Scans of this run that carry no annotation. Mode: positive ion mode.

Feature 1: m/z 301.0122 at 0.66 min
above 60% of base peak at m/z 221.0589.
25-60% at m/z 186.0902.
5-25% at m/z 223.0563	185.0855	299.1574	151.0374	222.0653	167.1116	238.0936	203.0114	97.0561	168.0552	197.1186	163.1244	261.0378	266.1251.
below 5% at m/z 88.0760	113.0965.

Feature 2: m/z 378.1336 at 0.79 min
above 60% of base peak at m/z 199.0610.
25-60% at m/z 140.0471.
5-25% at m/z 155.0690	200.0637	121.0276	163.0672	219.1536	211.0958	349.6609	358.1785	330.1036	372.1216	117.0930	215.0669	263.1099	290.0759	338.1431	98.0636.

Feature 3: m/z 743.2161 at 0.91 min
above 60% of base peak at m/z 383.0983.
5-25% at m/z 384.1021	550.1429	319.8375	403.0156	283.1367	204.9901	370.0375	580.8781	627.1450	127.0404	316.9592	581.1432	173.0118	184.0412	444.9646	428.9927	576.5547.

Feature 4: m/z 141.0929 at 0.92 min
above 60% of base peak at m/z 97.0641.
25-60% at m/z 141.0905.
5-25% at m/z 85.0631	118.0451	113.0947	100.0391	109.0516	123.0829.
below 5% at m/z 81.0704	91.0275	117.9322	112.0761	114.0902	125.0282	90.9441	83.0837	95.0826	83.0468.

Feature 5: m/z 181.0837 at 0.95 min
above 60% of base peak at m/z 181.0861.
5-25% at m/z 141.9621	121.0650	136.0850	99.0445	126.0583	163.0856	125.0637	168.1081	90.9458	159.0712	97.0711	163.0615.
below 5% at m/z 124.9868	169.0527	178.0493	110.9720	118.9422.

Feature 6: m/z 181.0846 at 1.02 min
above 60% of base peak at m/z 181.0865.
5-25% at m/z 85.0274	125.0588	123.0826	113.9633	91.0508	121.0685	163.0372	159.9635	154.9334	110.0695	137.0988.
below 5% at m/z 103.0493	121.0468	152.1147	137.0551	153.0476	139.9619.

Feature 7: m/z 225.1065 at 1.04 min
above 60% of base peak at m/z 166.1257	197.0768	136.9301	113.9621	138.0958	147.0685.
25-60% at m/z 177.0447	81.0337	105.0456	97.0560	110.0636	149.0971	163.0977	206.1020	170.0228	127.0072	147.1182	101.0570.

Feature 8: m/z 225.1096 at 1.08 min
above 60% of base peak at m/z 225.1108.
5-25% at m/z 166.1273	149.0967	165.0751	206.0865	209.1483	153.9579.
below 5% at m/z 79.0521	107.0809	187.1051	99.0429	86.0960	147.0729	186.0845	99.0797	209.0232	97.9675	121.1022.

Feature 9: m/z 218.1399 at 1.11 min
above 60% of base peak at m/z 183.1018.
5-25% at m/z 201.1093	123.0801	165.0940	185.1216	141.0892	99.0437	167.1063	184.1070	218.1418.
below 5% at m/z 154.9317	149.0912	137.0965	155.1043	200.0852	203.1269	135.0453	181.0868.

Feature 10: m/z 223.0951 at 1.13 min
above 60% of base peak at m/z 223.0955.
5-25% at m/z 139.1332	98.9763	167.0318	143.0593	204.1500.
below 5% at m/z 99.0403	213.0592	204.0622	179.0594	115.0397	166.1208	187.1040	205.1019	206.1124	209.0878	167.0731	107.0715.

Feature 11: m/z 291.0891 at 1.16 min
above 60% of base peak at m/z 139.0382.
25-60% at m/z 123.0428	147.0441	291.0856.
5-25% at m/z 151.0438	165.0503	207.0644	152.0358	201.0713	274.0746	279.0647	95.0824	201.1626	257.1292	198.0639	192.1452	219.0578	235.8804.

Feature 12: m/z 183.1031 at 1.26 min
above 60% of base peak at m/z 183.1017.
25-60% at m/z 165.0910.
5-25% at m/z 125.0598	99.0427	137.0954	155.1060	123.0791	141.9576	93.0679	159.9704.
below 5% at m/z 119.0845	167.1064	165.0532	147.0786	127.0736	141.0893	133.0276	137.0584.

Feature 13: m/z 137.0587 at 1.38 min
above 60% of base peak at m/z 137.0587.
5-25% at m/z 109.1015	79.0529	117.0373	110.1006	122.0310	118.9212.
below 5% at m/z 91.0552	98.9827	109.0592	95.0499.

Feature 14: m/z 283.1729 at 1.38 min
above 60% of base peak at m/z 137.0947	177.1133	143.1060	127.0457.
25-60% at m/z 127.0762	135.0828	222.0864	259.0649	89.0559	227.0880	281.1849	167.0040	218.0832	259.0955	110.9733	172.9386	186.9748	133.0860.

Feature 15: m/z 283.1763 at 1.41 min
above 60% of base peak at m/z 203.1076	215.0722	89.0578	246.0473	131.0581	167.0714	171.0356	265.1599	85.1015	84.9581	155.0374	239.1290.
25-60% at m/z 122.0303	195.1171	190.0976	212.9208	225.9590	266.1445.

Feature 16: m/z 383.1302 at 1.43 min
above 60% of base peak at m/z 383.1336.
5-25% at m/z 183.0978	223.0945	203.1354	283.0482	175.0380	203.0919	318.1284	167.0657	196.9829	261.0600	182.0018	185.0755	326.1132	373.6717	381.1102	85.0275	123.0772.

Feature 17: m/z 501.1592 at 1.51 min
above 60% of base peak at m/z 501.1529.
5-25% at m/z 137.0598	299.1501	221.0527	328.0905	499.2577	285.1983	153.0620	482.2234	499.1302	340.1362	211.0489	288.1029	263.0308	273.1112	313.1518	207.0215	265.1076.

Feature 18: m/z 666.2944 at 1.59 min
above 60% of base peak at m/z 188.1281.
5-25% at m/z 142.1216	185.0788	323.0842	622.0316	478.1744	436.1935	664.1810	273.0119	394.0479	648.1019	85.0284	475.9868	519.1801	487.1469	168.1017	246.9916	349.9658.

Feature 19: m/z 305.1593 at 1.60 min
above 60% of base peak at m/z 137.0594	305.1592.
5-25% at m/z 138.0634	274.1147	136.9762	137.0312	123.0400	195.0826	269.0775.
below 5% at m/z 150.0665	222.1177	108.0765	280.0213	181.0492	226.1773	269.1508	137.1094	149.0596.

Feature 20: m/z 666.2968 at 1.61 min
above 60% of base peak at m/z 188.1291.
25-60% at m/z 142.1212	622.0305.
5-25% at m/z 467.1805	139.0667	185.0802	189.1349	187.0618	449.2074	499.0912	239.9914	278.8976	341.1195	347.1387	115.1125	299.1242	454.1135	625.0502.

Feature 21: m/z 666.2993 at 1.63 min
above 60% of base peak at m/z 188.1292.
5-25% at m/z 189.1308	622.0306	142.1201	115.1108	185.0782	467.1898	212.0840	167.0685	97.0282	648.7308	554.2700	420.0787	245.0666	186.0850	359.0934	223.0758	394.2192.

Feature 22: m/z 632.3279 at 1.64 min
above 60% of base peak at m/z 188.1285.
5-25% at m/z 285.1680	283.1181	142.1241	431.1401	321.1337	351.1409	221.1009	251.0584	287.1103	367.2194	115.0385	189.1338	225.0779	310.0008	343.1494	256.9618	489.2404.

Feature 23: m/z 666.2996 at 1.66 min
above 60% of base peak at m/z 188.1277.
5-25% at m/z 189.1326	142.1237	467.1917	622.0190	115.1120	285.1666	310.0537	188.9984	347.1305	117.0510	219.0110	350.1582	203.0764	379.0999	174.1063	468.1399	309.9540.

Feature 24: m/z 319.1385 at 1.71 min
above 60% of base peak at m/z 319.1371.
5-25% at m/z 317.2082	263.0981	302.1597	265.1414	194.0526	284.1489	281.1022	188.0782	111.0836	257.0837	192.0088	170.0546	283.1254	85.0652	91.0397	209.0817	197.0895.

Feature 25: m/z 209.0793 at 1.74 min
above 60% of base peak at m/z 209.0802.
5-25% at m/z 123.0844	135.0786	191.0799	151.0434	151.1108	165.1307	155.1044	194.0530	174.0566	173.0831	116.0321	146.1034	127.0748	137.0972	140.0393	179.0715	105.0355.

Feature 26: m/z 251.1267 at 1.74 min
above 60% of base peak at m/z 251.1236.
5-25% at m/z 220.0662	184.0622	196.9984	161.0584	168.0780	215.1369	153.0843	188.1453	197.1112	190.0725	199.1329	228.0582	243.0564	89.0593	176.0998	199.0289.
below 5% at m/z 249.1619.

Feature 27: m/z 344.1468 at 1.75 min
above 60% of base peak at m/z 185.0816	344.1491.
25-60% at m/z 211.0779.
5-25% at m/z 153.0524	193.0479	183.0796	225.0936	259.0659	285.1125	202.0792	179.1094	154.0571	327.0974	263.1093	125.0548	163.0743	291.0861	326.0226.

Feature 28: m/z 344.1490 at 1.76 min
above 60% of base peak at m/z 185.0797.
25-60% at m/z 344.1521	211.0742	153.0524.
5-25% at m/z 154.0593	212.0777	125.0037	327.0817	125.0550	217.0964	181.0518	155.0646	138.0291	182.0556	227.1367	194.0767	177.0513.
below 5% at m/z 245.0627.

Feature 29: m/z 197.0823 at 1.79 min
above 60% of base peak at m/z 151.0392	197.0793.
25-60% at m/z 179.0696.
5-25% at m/z 125.0591	119.0463	152.0416	147.0451	181.0860	146.0681.
below 5% at m/z 179.1139	169.0515	136.0455	166.9171	97.0759	180.1317	95.0454	115.0743	139.0373.

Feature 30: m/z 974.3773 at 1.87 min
above 60% of base peak at m/z 185.0808	501.1586.
25-60% at m/z 496.2016	347.1328.
5-25% at m/z 317.1234	498.1474	497.2048	502.1632	209.0810	227.0906	186.0824	281.1006	479.1739	153.0562	737.2330	318.1277	299.1145.
below 5% at m/z 498.2042.

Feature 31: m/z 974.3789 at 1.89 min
above 60% of base peak at m/z 185.0815	501.1592.
25-60% at m/z 496.2028	347.1319.
5-25% at m/z 317.1238	227.0916	209.0807	497.2062	502.1624	186.0840	281.1028	498.1520	153.0541	479.1720	133.0502	348.1365.
below 5% at m/z 318.1285	170.0571.

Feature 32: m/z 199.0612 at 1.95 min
above 60% of base peak at m/z 140.0469	155.0695.
25-60% at m/z 199.0620	95.0481.
5-25% at m/z 181.0923	181.0488	156.0750	93.0680	146.0590	188.0697	80.0171	131.0298	97.0281	85.0724	125.0222	173.0832	173.1042	134.0508.

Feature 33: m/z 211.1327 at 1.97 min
above 60% of base peak at m/z 169.1217	153.0904	99.0437	167.0697	211.1308.
25-60% at m/z 135.0810	195.0626	195.1037	151.1119	95.0487	193.1195.
5-25% at m/z 163.0760	123.0485	117.0913	170.1263	131.0853	109.0652	151.0396.

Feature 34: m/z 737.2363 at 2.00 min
above 60% of base peak at m/z 498.1476	498.6514.
25-60% at m/z 499.1549	185.0798.
5-25% at m/z 517.1256	501.1605	259.0666	214.1433	499.6636	260.1459	427.0879	219.0199	347.1428	500.1695	182.9958	265.0256	167.0689	351.1112.

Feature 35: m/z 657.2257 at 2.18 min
above 60% of base peak at m/z 271.0324.
25-60% at m/z 156.0128.
5-25% at m/z 272.0322	207.1411	273.0288	385.2193	269.1419.
below 5% at m/z 409.1910	123.0821	369.1966	127.0394	225.1495	406.1684	542.5004	337.1610	498.4955	398.1872	543.1390.

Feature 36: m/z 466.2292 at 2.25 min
above 60% of base peak at m/z 287.1508.
25-60% at m/z 213.1132	167.0699.
5-25% at m/z 195.1021	163.0770	288.1518	234.0851	214.1153.
below 5% at m/z 211.1015	283.1487	310.1537	330.1022	241.1017	463.1674	181.0875	289.1535	298.1682	265.1416.

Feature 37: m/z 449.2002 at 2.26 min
above 60% of base peak at m/z 287.1520	213.1116	167.0715.
25-60% at m/z 195.1043	163.0761.
5-25% at m/z 214.1157	211.1001	197.0796	196.1007	267.1574	181.0897	195.0749	249.1443	219.1293	193.0897	229.1140	231.1393	288.1495.

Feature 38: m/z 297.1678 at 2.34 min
above 60% of base peak at m/z 297.1654.
25-60% at m/z 203.0701	295.1532.
5-25% at m/z 149.0593	143.0883	133.0499	85.0272	251.0817	203.1132	278.1319	281.1509	99.0435	175.0598	183.1032	202.1017	245.1169	175.1530	147.1201.

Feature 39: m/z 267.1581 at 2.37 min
above 60% of base peak at m/z 267.1573.
5-25% at m/z 249.1508.
below 5% at m/z 175.0975	213.1110	231.1190	235.7860	249.1122	203.1450	248.1398	120.0879	127.0743	172.0530	85.0302	158.0764	221.1562	161.0953	208.1346	101.0643.

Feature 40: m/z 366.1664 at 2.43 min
above 60% of base peak at m/z 234.1258.
5-25% at m/z 235.1275.
below 5% at m/z 366.1715	150.0695	139.0544	161.0968	203.1489	364.1764	223.0879	311.1871	161.1141	225.0530	280.1373	169.0449	199.0930	212.0588	243.0806	125.0924.

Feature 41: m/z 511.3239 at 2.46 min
above 60% of base peak at m/z 267.1569.
5-25% at m/z 265.1422	268.1594	181.0485.
below 5% at m/z 182.0540	151.0423	156.0146	137.0625	268.1289	207.0970	309.1262	295.1351	509.2410	313.0848	269.1409.

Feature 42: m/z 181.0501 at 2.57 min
above 60% of base peak at m/z 181.0511.
5-25% at m/z 134.1024	141.9568	149.0240.
below 5% at m/z 110.0404	163.0773	140.0857	150.1244	141.0399	165.0874	139.0742	170.9948	124.0809	150.0631	140.0354	83.0448	142.0243	147.0898.

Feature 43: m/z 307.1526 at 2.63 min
above 60% of base peak at m/z 307.1543.
5-25% at m/z 191.0726	177.0555	151.1092	250.1070	206.1232	173.1344	153.1192	305.1593	127.0326	291.1542	121.0998	155.1068	288.0768	85.0270	167.0649	297.1672	98.9727.

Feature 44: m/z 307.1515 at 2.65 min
above 60% of base peak at m/z 307.1534.
5-25% at m/z 305.1543	305.1354	151.1111	271.1695	111.0810	305.0957	163.1106	208.1371	227.1301	252.1189	291.1620	151.0746	170.1163	153.1149	298.0818	215.1841	125.0204.

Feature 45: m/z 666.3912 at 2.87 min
above 60% of base peak at m/z 666.3870.
5-25% at m/z 649.3613	650.3667	383.2014	103.0365	133.0830	339.1785	381.1837	308.1651	367.1869	613.3338	177.1144	351.2177	87.0444.
below 5% at m/z 89.0587	305.1555	367.2145	151.0389.

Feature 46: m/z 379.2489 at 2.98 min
above 60% of base peak at m/z 362.2226	177.1125	89.0586.
25-60% at m/z 248.1443	205.0865	102.0653	373.2131.
5-25% at m/z 123.0790	133.0831	221.1441	307.1837	362.7262	144.0748	210.1185	243.1560	207.1038	377.1694	363.7313.

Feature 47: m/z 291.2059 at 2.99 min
above 60% of base peak at m/z 170.1183	178.0872.
5-25% at m/z 171.1218	210.1504	291.2074	152.1071	179.0905	160.0765	274.1828	132.0793.
below 5% at m/z 180.0903	134.0931	133.1002	169.0847.

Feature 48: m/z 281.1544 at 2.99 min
above 60% of base peak at m/z 281.1538	107.0525	187.1122	183.1396.
25-60% at m/z 185.0427	147.0811	133.0648	268.1053	197.1123	183.1025	207.1404	245.1459	264.1264	234.1539	81.0661	83.0438	254.1930	173.1021.

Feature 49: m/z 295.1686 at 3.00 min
above 60% of base peak at m/z 295.1660	277.1539.
25-60% at m/z 121.0391.
5-25% at m/z 278.1578	135.0767	157.1209	183.1014	293.1389	201.1251	93.0683	99.0426	207.1456	149.0939	153.0864	261.1477	209.1111	279.1869	151.1013.

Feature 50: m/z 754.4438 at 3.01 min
above 60% of base peak at m/z 754.4448.
25-60% at m/z 409.2220.
5-25% at m/z 411.1985	445.1089	243.1264	737.4202	103.0367	393.1880	363.1829	409.1943	177.0550	455.2605	139.0762	184.0703	381.2308	425.2104	331.1532	337.1650.

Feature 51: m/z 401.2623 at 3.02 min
above 60% of base peak at m/z 89.0588	384.2372.
25-60% at m/z 221.1383	133.0855	177.1114.
5-25% at m/z 265.1617	155.1013	166.0921	210.1170	223.1723	102.0671	351.2118	188.0971	384.7376	199.1282	385.2291	383.2680	353.2254.

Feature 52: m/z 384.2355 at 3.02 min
above 60% of base peak at m/z 133.0850	89.0565	155.0983.
25-60% at m/z 177.1113	199.1220.
5-25% at m/z 102.0664	382.2217	207.1399	221.1431	382.1755	137.0593	146.0915	265.1818	189.0532	227.1282	365.1900	227.0949	215.0354.

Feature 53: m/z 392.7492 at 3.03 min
above 60% of base peak at m/z 89.0588	133.0864	262.1558.
25-60% at m/z 177.1106	155.0996	221.1397.
5-25% at m/z 384.2331	199.1237	391.2150	265.1670	167.0612	80.0540	121.0919	206.0852	90.0565	355.2120	125.0577	122.0592.

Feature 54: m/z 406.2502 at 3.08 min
above 60% of base peak at m/z 89.0578	133.0854	177.1122.
25-60% at m/z 155.1017	102.0659	199.1253.
5-25% at m/z 87.0425	406.2517	167.0710	80.0529	181.0517	90.0584	221.0819	127.0360	351.2543	131.0672	191.1029	389.2313.

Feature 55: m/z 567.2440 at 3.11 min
above 60% of base peak at m/z 181.0507.
5-25% at m/z 343.1026	199.0601	207.1362	189.1306	565.2275	137.0599	564.3260	565.3021	307.1578.
below 5% at m/z 184.0731	565.1624	150.0621	325.0888	182.0529	221.1039	209.0859	249.1126.

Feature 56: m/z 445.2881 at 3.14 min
above 60% of base peak at m/z 133.0873	177.1120	428.2602.
25-60% at m/z 89.0580	221.1403	436.7749	428.7666	188.1043	437.2728	199.1261.
5-25% at m/z 243.1544	443.1682	265.1615	232.1256	218.1162	439.2532	208.1444	247.1377.

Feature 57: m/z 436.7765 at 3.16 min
above 60% of base peak at m/z 435.2372	133.0854	255.1010	89.0606	177.1119	221.1420.
25-60% at m/z 213.0914	155.0973	166.0901	167.0712	434.2126.
5-25% at m/z 199.1254	419.1989	256.1104	278.1321	205.0829	124.0856	381.1917.

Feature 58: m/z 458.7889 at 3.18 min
above 60% of base peak at m/z 133.0853	177.1129	89.0579.
25-60% at m/z 199.1253	221.1397.
5-25% at m/z 450.2727	155.1007	457.2227	124.0828	265.1620	144.0753	175.1004	457.1486	166.0909	456.2745	450.7797	209.1186	188.1024.

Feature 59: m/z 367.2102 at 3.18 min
above 60% of base peak at m/z 367.2114	251.1259.
5-25% at m/z 365.1984	309.1683	293.1424	349.1971	365.2486	289.0866	195.0970	233.1161.
below 5% at m/z 123.0420	95.0458	252.1279	167.0747	265.1358	225.1224	279.1799	183.1051.

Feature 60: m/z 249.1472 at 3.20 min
above 60% of base peak at m/z 249.1465.
5-25% at m/z 181.0638	233.1570	213.0954	145.1014	187.1098	228.0555.
below 5% at m/z 239.1093	223.1325	233.1785	109.0646	203.1087	214.1152	105.0668	89.0587	236.0949	81.0304	136.0742.
